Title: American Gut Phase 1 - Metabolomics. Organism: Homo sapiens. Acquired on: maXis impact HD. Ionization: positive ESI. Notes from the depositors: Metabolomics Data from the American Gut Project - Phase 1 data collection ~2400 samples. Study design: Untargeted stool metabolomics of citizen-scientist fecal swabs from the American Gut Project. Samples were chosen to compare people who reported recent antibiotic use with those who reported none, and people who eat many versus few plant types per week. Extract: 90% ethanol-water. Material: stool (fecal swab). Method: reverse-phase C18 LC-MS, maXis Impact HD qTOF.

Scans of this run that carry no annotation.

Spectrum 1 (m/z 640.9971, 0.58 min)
242.995 = 32; 288.925 = 36; 363.904 = 73; 449.678 = 31; 470.703 = 28; 558.020 = 29; 572.926 = 32; 602.042 = 100; 604.044 = 29; 622.021 = 37

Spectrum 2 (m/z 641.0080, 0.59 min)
124.989 = 55; 219.032 = 69; 224.992 = 53; 372.008 = 42; 428.930 = 51; 432.806 = 42; 447.187 = 51; 527.679 = 42; 570.805 = 42; 602.013 = 100

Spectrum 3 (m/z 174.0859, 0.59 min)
85.027 = 26; 86.059 = 37; 110.975 = 38; 114.054 = 23; 137.964 = 40; 149.034 = 32; 153.959 = 40; 156.057 = 20; 158.002 = 21; 174.082 = 100

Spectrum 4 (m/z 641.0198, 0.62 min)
220.891 = 75; 314.093 = 78; 376.783 = 66; 440.962 = 78; 461.057 = 91; 461.252 = 69; 497.058 = 78; 542.830 = 75; 557.490 = 100; 565.064 = 88

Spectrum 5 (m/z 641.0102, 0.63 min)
226.993 = 24; 285.981 = 26; 307.976 = 24; 354.363 = 34; 422.793 = 27; 475.847 = 25; 602.029 = 100; 603.025 = 48; 617.969 = 31; 621.005 = 29

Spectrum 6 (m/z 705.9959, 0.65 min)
185.953 = 9; 315.939 = 9; 382.030 = 11; 435.976 = 9; 473.980 = 9; 560.404 = 10; 602.000 = 12; 616.829 = 10; 643.903 = 11; 644.007 = 100

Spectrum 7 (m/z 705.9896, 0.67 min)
254.970 = 8; 553.402 = 8; 643.925 = 8; 644.014 = 100; 645.011 = 15; 646.009 = 13; 661.112 = 9; 667.294 = 11; 668.904 = 9; 705.980 = 42

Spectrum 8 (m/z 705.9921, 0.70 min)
404.816 = 7; 490.472 = 6; 498.733 = 9; 543.779 = 7; 602.024 = 24; 622.022 = 12; 644.011 = 100; 645.017 = 14; 687.990 = 7; 703.950 = 7

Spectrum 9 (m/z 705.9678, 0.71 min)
187.823 = 8; 412.350 = 12; 455.983 = 8; 538.013 = 10; 602.022 = 8; 623.013 = 8; 643.912 = 7; 644.012 = 100; 645.015 = 17; 663.934 = 10

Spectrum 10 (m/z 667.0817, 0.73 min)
206.969 = 9; 219.935 = 7; 246.919 = 8; 252.931 = 12; 303.240 = 6; 455.991 = 6; 539.996 = 8; 622.031 = 100; 622.953 = 7; 623.047 = 16

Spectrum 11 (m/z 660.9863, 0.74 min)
163.063 = 26; 318.780 = 31; 412.989 = 18; 436.985 = 21; 452.350 = 25; 519.843 = 22; 622.023 = 36; 622.718 = 16; 650.996 = 16; 660.981 = 100

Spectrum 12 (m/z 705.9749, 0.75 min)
182.997 = 8; 211.038 = 9; 225.924 = 8; 233.008 = 11; 460.990 = 9; 591.986 = 10; 602.013 = 15; 644.007 = 100; 645.015 = 18; 705.981 = 45

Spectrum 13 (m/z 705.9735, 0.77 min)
83.049 = 6; 250.973 = 7; 353.270 = 7; 591.956 = 7; 602.023 = 32; 644.009 = 100; 645.004 = 16; 646.277 = 8; 685.942 = 8; 705.983 = 69

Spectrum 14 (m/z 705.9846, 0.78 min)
86.098 = 9; 245.890 = 7; 268.982 = 6; 518.003 = 9; 602.020 = 9; 628.387 = 7; 644.009 = 100; 644.771 = 7; 645.013 = 28; 705.977 = 50

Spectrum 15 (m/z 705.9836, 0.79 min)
124.039 = 6; 194.974 = 4; 581.994 = 5; 593.680 = 7; 602.014 = 13; 602.058 = 4; 644.016 = 100; 645.008 = 23; 703.987 = 8; 705.985 = 57

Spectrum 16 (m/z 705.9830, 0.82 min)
207.964 = 7; 269.002 = 4; 393.971 = 6; 395.978 = 4; 601.974 = 5; 602.033 = 5; 644.008 = 100; 645.029 = 19; 657.697 = 4; 705.977 = 64

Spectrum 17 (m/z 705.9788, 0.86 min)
287.960 = 9; 325.857 = 10; 425.251 = 9; 439.118 = 9; 601.844 = 10; 602.018 = 15; 643.924 = 10; 644.010 = 100; 645.014 = 22; 705.986 = 47

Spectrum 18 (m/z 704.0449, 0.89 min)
86.096 = 7; 210.031 = 10; 346.895 = 8; 518.006 = 9; 519.022 = 8; 602.021 = 20; 644.010 = 100; 645.026 = 12; 646.039 = 9; 665.412 = 8

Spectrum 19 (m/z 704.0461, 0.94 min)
244.945 = 7; 250.908 = 8; 266.933 = 8; 602.023 = 34; 603.025 = 10; 638.007 = 6; 643.905 = 6; 644.009 = 100; 645.001 = 12; 685.978 = 11

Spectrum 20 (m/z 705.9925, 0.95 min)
274.928 = 7; 354.961 = 7; 582.024 = 9; 601.973 = 7; 602.009 = 7; 602.053 = 7; 644.011 = 100; 645.021 = 11; 685.972 = 6; 686.978 = 8

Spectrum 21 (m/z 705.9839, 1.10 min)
316.946 = 5; 346.087 = 4; 484.773 = 5; 548.824 = 4; 582.023 = 6; 592.808 = 4; 602.025 = 9; 644.012 = 100; 645.015 = 11; 705.986 = 57

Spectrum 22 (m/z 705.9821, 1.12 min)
263.045 = 5; 415.690 = 4; 437.979 = 6; 502.530 = 4; 582.033 = 4; 602.018 = 8; 643.941 = 6; 644.012 = 100; 645.007 = 22; 705.979 = 47

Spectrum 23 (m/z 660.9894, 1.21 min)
269.938 = 38; 496.001 = 29; 503.869 = 35; 505.919 = 34; 518.005 = 32; 521.928 = 43; 622.035 = 86; 641.002 = 54; 642.115 = 29; 660.998 = 100

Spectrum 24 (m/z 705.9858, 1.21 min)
120.001 = 7; 302.879 = 7; 474.007 = 7; 555.413 = 8; 563.021 = 8; 602.013 = 12; 644.010 = 100; 645.006 = 17; 646.017 = 7; 705.979 = 70

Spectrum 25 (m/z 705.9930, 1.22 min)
82.945 = 6; 84.959 = 13; 383.970 = 7; 531.169 = 6; 582.009 = 7; 602.014 = 12; 644.006 = 100; 644.998 = 8; 646.026 = 9; 654.952 = 7

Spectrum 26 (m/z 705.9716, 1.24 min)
89.071 = 6; 218.237 = 6; 370.863 = 5; 493.745 = 5; 518.003 = 5; 602.020 = 9; 644.010 = 100; 645.014 = 12; 685.134 = 5; 705.975 = 54

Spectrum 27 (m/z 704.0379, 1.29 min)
538.358 = 5; 543.915 = 6; 593.968 = 6; 602.018 = 13; 604.007 = 5; 619.498 = 7; 643.761 = 7; 644.014 = 100; 645.011 = 9; 685.979 = 12

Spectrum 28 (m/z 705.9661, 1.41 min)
248.979 = 5; 276.860 = 5; 477.967 = 9; 518.009 = 5; 534.303 = 6; 562.901 = 6; 582.016 = 6; 602.016 = 16; 644.005 = 100; 645.006 = 14

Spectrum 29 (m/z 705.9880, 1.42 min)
224.924 = 5; 245.940 = 9; 520.003 = 5; 541.991 = 5; 601.973 = 6; 602.026 = 7; 644.011 = 100; 645.010 = 11; 685.967 = 5; 705.984 = 51

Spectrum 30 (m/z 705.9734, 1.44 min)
247.935 = 7; 248.976 = 8; 445.279 = 11; 507.116 = 7; 602.020 = 27; 644.012 = 100; 645.005 = 10; 657.974 = 12; 678.024 = 8; 705.981 = 50

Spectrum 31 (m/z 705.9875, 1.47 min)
518.007 = 6; 582.024 = 10; 602.031 = 17; 626.424 = 8; 644.013 = 100; 644.986 = 18; 645.022 = 18; 645.791 = 6; 685.977 = 9; 705.978 = 75

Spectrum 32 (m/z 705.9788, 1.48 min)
86.101 = 9; 168.946 = 9; 463.990 = 10; 602.021 = 21; 623.088 = 10; 644.012 = 100; 645.017 = 24; 646.017 = 16; 685.990 = 12; 705.977 = 94

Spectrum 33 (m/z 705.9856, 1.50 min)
419.024 = 7; 530.235 = 10; 542.006 = 9; 574.712 = 7; 602.024 = 17; 603.002 = 9; 644.011 = 100; 645.009 = 17; 685.978 = 16; 705.981 = 63

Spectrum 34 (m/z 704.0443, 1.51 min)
98.973 = 8; 371.895 = 8; 391.977 = 15; 394.962 = 10; 455.994 = 18; 602.023 = 23; 638.152 = 7; 644.013 = 100; 644.098 = 8; 645.015 = 11

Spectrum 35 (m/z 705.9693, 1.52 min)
602.021 = 19; 618.974 = 5; 622.009 = 5; 643.953 = 5; 644.010 = 100; 645.005 = 11

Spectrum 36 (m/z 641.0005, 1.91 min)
185.947 = 78; 241.115 = 47; 245.948 = 59; 279.852 = 47; 306.259 = 61; 363.191 = 59; 509.911 = 75; 522.016 = 49; 538.302 = 57; 602.013 = 100

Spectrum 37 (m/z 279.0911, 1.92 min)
123.079 = 21; 155.919 = 7; 155.975 = 8; 183.058 = 12; 191.075 = 8; 211.032 = 7; 220.076 = 8; 251.121 = 8; 261.077 = 11; 279.091 = 100

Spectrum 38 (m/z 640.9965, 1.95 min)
222.081 = 50; 224.962 = 46; 268.986 = 38; 270.139 = 38; 415.964 = 85; 506.798 = 43; 540.023 = 100; 565.408 = 56; 602.030 = 96; 617.971 = 63

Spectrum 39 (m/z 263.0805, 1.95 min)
79.052 = 73; 131.084 = 56; 175.035 = 58; 178.035 = 100; 222.067 = 88; 231.068 = 79; 232.070 = 58; 245.086 = 67; 252.102 = 71; 261.212 = 67

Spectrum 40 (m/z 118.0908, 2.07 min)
74.954 = 100; 85.946 = 72

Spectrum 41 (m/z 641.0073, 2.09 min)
311.057 = 20; 324.092 = 17; 333.058 = 20; 359.919 = 20; 429.789 = 24; 539.125 = 20; 578.251 = 21; 602.022 = 25; 603.035 = 44; 641.007 = 100

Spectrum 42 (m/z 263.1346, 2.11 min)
87.037 = 15; 133.102 = 11; 143.087 = 14; 151.064 = 11; 202.960 = 7; 254.913 = 11; 261.134 = 100

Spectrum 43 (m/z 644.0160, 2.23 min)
267.945 = 5; 382.793 = 4; 409.049 = 5; 572.077 = 4; 602.029 = 18; 603.037 = 5; 639.981 = 5; 641.007 = 18; 641.508 = 7; 644.011 = 100

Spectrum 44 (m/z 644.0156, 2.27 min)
290.081 = 8; 310.049 = 8; 452.985 = 8; 519.993 = 9; 563.016 = 16; 582.761 = 7; 602.007 = 18; 641.001 = 25; 641.497 = 8; 644.011 = 100

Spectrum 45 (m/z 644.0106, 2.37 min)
234.043 = 6; 356.819 = 5; 517.954 = 6; 541.645 = 7; 581.814 = 8; 602.013 = 11; 619.541 = 8; 641.005 = 24; 641.514 = 7; 644.008 = 100

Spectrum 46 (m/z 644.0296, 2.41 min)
243.094 = 15; 434.006 = 15; 517.899 = 15; 555.825 = 16; 602.025 = 56; 603.031 = 51; 622.037 = 17; 641.002 = 100; 641.504 = 24; 642.016 = 31

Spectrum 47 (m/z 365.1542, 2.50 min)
99.987 = 10; 171.131 = 8; 208.986 = 7; 247.926 = 8; 251.094 = 6; 297.064 = 9; 339.220 = 7; 344.035 = 6; 363.164 = 52; 365.155 = 100

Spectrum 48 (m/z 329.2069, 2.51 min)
89.059 = 60; 90.063 = 6; 133.085 = 100; 134.091 = 8; 145.851 = 5; 177.112 = 27; 239.145 = 6; 265.168 = 6; 327.202 = 67; 329.211 = 9

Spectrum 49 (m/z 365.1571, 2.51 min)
363.162 = 100; 365.158 = 37

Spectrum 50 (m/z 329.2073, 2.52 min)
89.060 = 98; 90.064 = 5; 107.073 = 6; 133.085 = 100; 177.111 = 18; 178.116 = 6; 189.131 = 4; 221.144 = 8; 258.921 = 4; 327.198 = 64

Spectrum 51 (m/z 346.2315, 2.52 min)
89.059 = 37; 133.085 = 60; 134.089 = 6; 177.110 = 7; 221.141 = 5; 283.174 = 9; 327.201 = 100; 328.204 = 31; 329.207 = 4; 344.220 = 9

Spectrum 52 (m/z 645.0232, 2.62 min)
353.959 = 74; 369.125 = 82; 432.247 = 74; 545.979 = 82; 567.101 = 63; 568.250 = 66; 585.128 = 95; 641.504 = 100; 642.544 = 87; 645.016 = 97

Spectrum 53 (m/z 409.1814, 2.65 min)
167.015 = 7; 182.051 = 7; 248.917 = 6; 323.218 = 6; 357.360 = 5; 362.944 = 7; 365.165 = 7; 389.005 = 9; 407.190 = 45; 409.182 = 100

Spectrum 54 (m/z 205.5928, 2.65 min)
126.044 = 44; 139.051 = 24; 145.017 = 32; 156.975 = 20; 161.064 = 100; 163.028 = 24; 181.038 = 43; 183.079 = 48; 191.056 = 28; 200.156 = 26

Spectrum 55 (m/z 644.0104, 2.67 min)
371.200 = 8; 375.076 = 8; 517.998 = 8; 597.734 = 8; 602.039 = 14; 606.127 = 12; 633.802 = 9; 641.002 = 40; 641.505 = 17; 644.010 = 100

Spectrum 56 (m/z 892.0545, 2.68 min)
156.011 = 20; 157.011 = 5; 271.031 = 44; 272.029 = 7; 351.935 = 4; 475.995 = 6; 540.005 = 6; 622.027 = 100; 623.037 = 19

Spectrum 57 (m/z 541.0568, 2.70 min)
116.027 = 5; 156.010 = 47; 157.013 = 4; 271.031 = 100; 272.033 = 17; 273.029 = 12

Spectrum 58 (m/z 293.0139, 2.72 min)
135.119 = 9; 163.147 = 11; 181.051 = 5; 243.128 = 5; 252.060 = 8; 253.086 = 5; 256.994 = 6; 274.083 = 5; 285.114 = 5; 293.013 = 100

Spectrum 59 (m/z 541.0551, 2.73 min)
156.009 = 41; 271.031 = 100; 272.031 = 10; 273.028 = 19; 295.019 = 4; 421.973 = 5

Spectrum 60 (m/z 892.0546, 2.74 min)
156.013 = 16; 248.929 = 6; 271.034 = 60; 294.027 = 6; 395.971 = 7; 440.063 = 6; 558.033 = 9; 621.798 = 6; 622.025 = 100; 623.042 = 12

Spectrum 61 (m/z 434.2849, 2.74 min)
89.058 = 37; 90.061 = 6; 133.085 = 50; 177.111 = 20; 221.138 = 6; 371.234 = 4; 415.253 = 100; 416.255 = 26; 417.257 = 6; 432.277 = 40

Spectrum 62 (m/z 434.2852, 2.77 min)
89.059 = 33; 133.086 = 35; 177.112 = 16; 178.114 = 4; 221.138 = 9; 415.254 = 100; 416.254 = 18; 432.279 = 33

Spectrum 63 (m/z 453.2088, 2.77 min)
393.210 = 11; 451.215 = 100; 453.205 = 21

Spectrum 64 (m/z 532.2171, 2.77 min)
114.959 = 12; 231.005 = 11; 242.148 = 11; 275.089 = 12; 342.105 = 14; 382.062 = 12; 470.781 = 11; 473.144 = 67; 474.143 = 14; 532.218 = 100

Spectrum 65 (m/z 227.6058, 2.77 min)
133.070 = 52; 139.057 = 80; 145.017 = 54; 161.066 = 57; 178.216 = 89; 183.081 = 85; 186.951 = 50; 204.972 = 59; 205.098 = 100; 207.050 = 91

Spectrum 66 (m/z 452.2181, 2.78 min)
98.093 = 3; 176.962 = 3; 213.040 = 3; 215.052 = 3; 318.118 = 3; 386.875 = 4; 393.209 = 46; 402.201 = 3; 450.059 = 3; 452.217 = 100

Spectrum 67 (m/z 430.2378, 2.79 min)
89.060 = 34; 103.037 = 26; 104.041 = 6; 133.085 = 35; 177.111 = 20; 221.139 = 15; 283.174 = 6; 352.032 = 5; 415.252 = 100; 416.257 = 10

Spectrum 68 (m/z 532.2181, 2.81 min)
177.000 = 7; 265.084 = 11; 275.087 = 12; 283.099 = 7; 293.024 = 7; 326.109 = 11; 335.737 = 7; 473.144 = 25; 474.159 = 10; 532.216 = 100

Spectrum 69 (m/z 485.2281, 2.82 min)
122.100 = 17; 131.073 = 15; 166.090 = 14; 246.923 = 12; 421.212 = 13; 423.225 = 100; 424.232 = 31; 482.184 = 17; 482.264 = 13; 483.280 = 28

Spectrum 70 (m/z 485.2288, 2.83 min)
180.099 = 4; 423.225 = 17; 424.229 = 5; 467.223 = 5; 482.265 = 100; 483.266 = 45; 485.228 = 5

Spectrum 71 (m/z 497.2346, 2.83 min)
169.067 = 7; 255.107 = 7; 263.049 = 7; 275.089 = 7; 282.959 = 7; 419.236 = 7; 426.050 = 7; 430.998 = 8; 495.238 = 56; 497.239 = 100

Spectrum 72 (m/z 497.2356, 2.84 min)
81.045 = 5; 193.867 = 5; 341.024 = 6; 399.199 = 5; 414.318 = 6; 437.237 = 6; 453.214 = 8; 490.536 = 6; 495.238 = 95; 497.241 = 100

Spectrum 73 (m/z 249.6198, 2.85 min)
107.085 = 31; 111.021 = 33; 139.053 = 33; 174.069 = 31; 189.043 = 83; 207.052 = 57; 227.105 = 41; 232.097 = 100; 233.071 = 29; 233.104 = 29

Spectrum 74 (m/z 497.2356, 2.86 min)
437.235 = 9; 495.240 = 100; 497.241 = 18

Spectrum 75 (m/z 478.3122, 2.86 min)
89.059 = 54; 133.085 = 33; 134.086 = 6; 177.112 = 29; 221.137 = 7; 415.247 = 5; 459.278 = 100; 460.281 = 27; 461.286 = 7; 476.308 = 47

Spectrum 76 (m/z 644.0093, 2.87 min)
398.137 = 8; 435.098 = 9; 519.993 = 9; 568.474 = 11; 602.018 = 60; 625.003 = 9; 641.008 = 47; 641.506 = 16; 641.980 = 8; 644.012 = 100

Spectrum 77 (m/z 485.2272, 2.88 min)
103.038 = 7; 180.102 = 7; 294.150 = 8; 295.156 = 13; 330.142 = 5; 423.225 = 10; 467.211 = 10; 481.271 = 6; 482.266 = 100; 483.266 = 56

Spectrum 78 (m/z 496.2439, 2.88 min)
107.072 = 5; 133.101 = 6; 252.141 = 6; 311.144 = 9; 419.218 = 7; 437.035 = 6; 437.232 = 56; 453.004 = 6; 453.883 = 5; 496.247 = 100

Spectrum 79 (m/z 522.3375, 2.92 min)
89.059 = 47; 133.086 = 37; 177.111 = 26; 221.137 = 7; 265.162 = 5; 503.306 = 100; 504.310 = 23; 520.332 = 90; 522.340 = 5

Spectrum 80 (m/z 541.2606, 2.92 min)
175.106 = 5; 185.048 = 5; 271.131 = 9; 343.914 = 5; 365.827 = 5; 422.985 = 5; 473.474 = 5; 539.093 = 9; 539.266 = 53; 541.258 = 100

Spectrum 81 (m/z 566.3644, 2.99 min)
89.059 = 34; 133.086 = 30; 177.112 = 16; 221.138 = 5; 547.331 = 71; 548.339 = 20; 564.359 = 100; 566.369 = 6

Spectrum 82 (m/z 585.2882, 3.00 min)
155.057 = 8; 206.970 = 9; 305.863 = 10; 392.082 = 9; 414.166 = 9; 534.100 = 12; 582.186 = 8; 583.229 = 12; 583.285 = 47; 585.293 = 100

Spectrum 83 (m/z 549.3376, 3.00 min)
89.059 = 71; 133.086 = 87; 134.088 = 8; 175.095 = 7; 177.112 = 50; 221.137 = 11; 309.194 = 7; 459.278 = 7; 547.332 = 100; 549.330 = 8

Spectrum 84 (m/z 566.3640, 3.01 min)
87.044 = 5; 89.059 = 29; 133.085 = 35; 177.111 = 11; 265.169 = 6; 547.332 = 66; 548.335 = 24; 549.334 = 6; 564.359 = 100; 566.368 = 10

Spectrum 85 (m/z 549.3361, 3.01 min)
89.059 = 74; 133.086 = 88; 134.087 = 8; 177.113 = 66; 178.113 = 8; 221.140 = 12; 265.167 = 11; 309.190 = 6; 397.247 = 7; 547.333 = 100

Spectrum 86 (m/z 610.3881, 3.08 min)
89.060 = 23; 133.085 = 33; 177.112 = 11; 591.302 = 4; 591.360 = 37; 592.364 = 11; 608.386 = 100; 610.390 = 8

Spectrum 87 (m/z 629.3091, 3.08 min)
352.215 = 9; 395.993 = 10; 443.203 = 10; 447.204 = 9; 452.220 = 10; 502.202 = 12; 529.701 = 8; 569.317 = 30; 627.315 = 100; 629.317 = 74

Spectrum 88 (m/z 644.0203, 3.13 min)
131.088 = 47; 162.923 = 45; 403.018 = 44; 573.325 = 43; 581.146 = 43; 583.293 = 71; 602.011 = 100; 619.962 = 39; 640.996 = 51; 641.299 = 92

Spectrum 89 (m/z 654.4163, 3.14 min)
89.059 = 29; 133.086 = 18; 177.113 = 13; 635.385 = 22; 636.392 = 12; 652.413 = 100; 654.413 = 7

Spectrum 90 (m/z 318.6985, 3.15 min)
80.053 = 24; 89.059 = 100; 102.067 = 21; 124.075 = 18; 133.086 = 80; 155.098 = 21; 177.113 = 34; 178.120 = 17; 221.136 = 10; 296.181 = 9

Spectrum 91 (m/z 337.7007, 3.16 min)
89.061 = 33; 145.015 = 35; 153.080 = 20; 166.091 = 100; 183.070 = 19; 210.119 = 27; 251.080 = 25; 285.145 = 18; 314.016 = 24; 321.137 = 24

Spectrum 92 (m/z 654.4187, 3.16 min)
89.059 = 27; 133.085 = 26; 177.111 = 11; 178.118 = 4; 353.214 = 7; 635.384 = 34; 636.386 = 14; 652.415 = 100; 654.420 = 10

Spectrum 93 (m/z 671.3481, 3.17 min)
347.164 = 5; 375.428 = 4; 458.283 = 3; 513.759 = 4; 613.334 = 4; 624.315 = 3; 641.019 = 8; 655.604 = 4; 668.397 = 6; 671.349 = 100

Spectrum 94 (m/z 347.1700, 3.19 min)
149.060 = 8; 182.037 = 7; 185.095 = 7; 208.095 = 6; 212.079 = 10; 263.272 = 11; 295.093 = 7; 305.086 = 8; 327.071 = 10; 347.169 = 100

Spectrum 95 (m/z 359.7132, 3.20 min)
133.083 = 80; 141.868 = 41; 166.093 = 100; 177.113 = 49; 188.101 = 68; 207.054 = 41; 221.142 = 48; 251.076 = 41; 337.666 = 40; 352.200 = 41

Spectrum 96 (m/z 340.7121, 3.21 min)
89.058 = 100; 124.081 = 31; 133.084 = 80; 155.101 = 13; 161.007 = 8; 177.114 = 36; 199.135 = 10; 221.136 = 19; 227.130 = 12; 247.929 = 9

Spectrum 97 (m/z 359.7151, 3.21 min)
89.058 = 73; 133.085 = 69; 144.075 = 72; 166.091 = 100; 177.115 = 21; 181.038 = 19; 188.104 = 59; 205.094 = 18; 210.117 = 50; 351.202 = 83

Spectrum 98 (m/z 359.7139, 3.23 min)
89.057 = 100; 107.074 = 29; 131.974 = 21; 133.086 = 19; 144.078 = 33; 166.091 = 43; 177.111 = 42; 217.105 = 17; 284.936 = 21; 351.202 = 42

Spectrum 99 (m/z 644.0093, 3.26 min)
167.010 = 13; 175.029 = 9; 243.088 = 11; 420.158 = 10; 461.087 = 11; 477.978 = 8; 575.605 = 13; 602.027 = 15; 640.989 = 16; 644.008 = 100

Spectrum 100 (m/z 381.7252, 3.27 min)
89.060 = 100; 102.070 = 29; 133.083 = 30; 144.077 = 66; 166.091 = 88; 177.113 = 28; 188.099 = 29; 254.129 = 29; 359.182 = 27; 373.215 = 30
